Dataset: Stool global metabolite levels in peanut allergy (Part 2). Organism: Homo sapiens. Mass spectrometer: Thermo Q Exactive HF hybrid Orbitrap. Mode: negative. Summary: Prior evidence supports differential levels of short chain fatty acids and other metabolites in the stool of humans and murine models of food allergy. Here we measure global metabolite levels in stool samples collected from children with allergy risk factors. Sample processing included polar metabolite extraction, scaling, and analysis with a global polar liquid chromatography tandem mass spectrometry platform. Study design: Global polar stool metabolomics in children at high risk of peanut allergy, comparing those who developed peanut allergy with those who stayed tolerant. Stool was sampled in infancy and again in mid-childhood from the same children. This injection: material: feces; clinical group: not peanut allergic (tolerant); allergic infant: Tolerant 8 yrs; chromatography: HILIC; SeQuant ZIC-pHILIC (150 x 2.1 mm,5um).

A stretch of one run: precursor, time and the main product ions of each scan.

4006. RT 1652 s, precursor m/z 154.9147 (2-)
Dominant (25-100%): 59.984,72.969
Intermediate (5-25%): 51.731,68.819,70.692,75.160,77.940,78.457,78.516,82.226,85.996,94.335,96.222,133.464

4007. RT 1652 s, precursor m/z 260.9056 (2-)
Dominant (25-100%): 60.992,72.969,116.959,154.915,160.949,198.905,204.913
Minor (0-5%): 56.995,59.984,155.403,172.926,183.596,212.504,216.917

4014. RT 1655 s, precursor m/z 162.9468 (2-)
Dominant (25-100%): 60.992,74.967
Intermediate (5-25%): 61.987,62.996,72.969,118.957
Minor (0-5%): 75.948,77.941,86.771,116.958,133.504,155.726,159.066,162.946

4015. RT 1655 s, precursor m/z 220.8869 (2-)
Dominant (25-100%): 56.995,59.984,220.887
Intermediate (5-25%): 72.969
Minor (0-5%): 60.992,86.356,96.220,107.869,114.963,120.971,155.637,159.055,183.886,238.898

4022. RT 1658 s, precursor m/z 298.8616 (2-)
Dominant (25-100%): 236.862
Intermediate (5-25%): 59.984,72.969
Minor (0-5%): 60.992,254.872,300.372

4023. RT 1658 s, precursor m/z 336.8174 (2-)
Dominant (25-100%): 236.861,292.828
Intermediate (5-25%): 59.984,72.969,172.917,336.815
Minor (0-5%): 60.992,354.822

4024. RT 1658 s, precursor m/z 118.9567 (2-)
Dominant (25-100%): 60.992,74.967
Intermediate (5-25%): 62.996,107.876
Minor (0-5%): 58.934,72.000,75.119,75.301,77.940,78.516,85.579,85.993,94.591,96.225

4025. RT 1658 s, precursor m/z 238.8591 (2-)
Dominant (25-100%): 72.969,238.860
Intermediate (5-25%): 59.984,60.992,74.967
Minor (0-5%): 75.715,90.970,98.948,130.938,155.523,156.942,183.742,220.888,256.870

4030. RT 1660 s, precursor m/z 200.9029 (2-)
Dominant (25-100%): 60.992,138.941,156.913
Intermediate (5-25%): 56.994,59.984,90.970,174.923,182.931,200.903
Minor (0-5%): 62.996,69.577,155.790,156.951,184.054

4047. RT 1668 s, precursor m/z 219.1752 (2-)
Dominant (25-100%): 219.176
Minor (0-5%): 54.122,72.556,75.747,75.818,82.785,86.601,86.769,96.216,121.782,133.065,133.486,155.692,202.470

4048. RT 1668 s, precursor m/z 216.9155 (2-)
Dominant (25-100%): 60.992,154.915,198.905
Intermediate (5-25%): 72.969,116.959,172.925
Minor (0-5%): 59.984,72.678,75.798,90.970,155.615,160.949,184.472,216.914

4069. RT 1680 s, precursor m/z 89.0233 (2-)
Dominant (25-100%): 89.023
Minor (0-5%): 52.670,66.685,69.447,69.451,71.013,72.263,72.514,75.678,77.939,79.019,82.623,87.007,107.868

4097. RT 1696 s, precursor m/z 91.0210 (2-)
Dominant (25-100%): 74.990,93.000
Intermediate (5-25%): 59.966,91.021
Minor (0-5%): 59.013,75.961

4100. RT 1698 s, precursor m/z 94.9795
Dominant (25-100%): 76.969,94.980
Minor (0-5%): 58.971

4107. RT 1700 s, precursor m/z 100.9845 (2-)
Dominant (25-100%): 56.995,60.992
Minor (0-5%): 61.527,69.462,69.466,72.431,72.454,72.499,75.604,75.638,86.531,96.227,107.882,110.944

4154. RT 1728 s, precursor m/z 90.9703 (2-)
Dominant (25-100%): 74.990,93.000
Intermediate (5-25%): 59.966,75.961,90.970
Minor (0-5%): 59.013

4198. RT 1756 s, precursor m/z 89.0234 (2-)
Dominant (25-100%): 89.023
Minor (0-5%): 69.076,69.080,71.013,72.014,72.046,72.051,75.213,75.241,78.598,82.206,82.212,87.007,101.125

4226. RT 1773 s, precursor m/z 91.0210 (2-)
Dominant (25-100%): 74.990,93.000
Intermediate (5-25%): 59.966,91.021
Minor (0-5%): 59.013,75.961

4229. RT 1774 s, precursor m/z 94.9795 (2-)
Dominant (25-100%): 76.969,94.980
Minor (0-5%): 58.971

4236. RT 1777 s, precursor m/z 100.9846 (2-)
Dominant (25-100%): 56.995,60.992
Intermediate (5-25%): 75.523
Minor (0-5%): 69.365,69.405,72.346,75.527,75.573,78.919,82.544,86.366,90.743,96.229,107.884
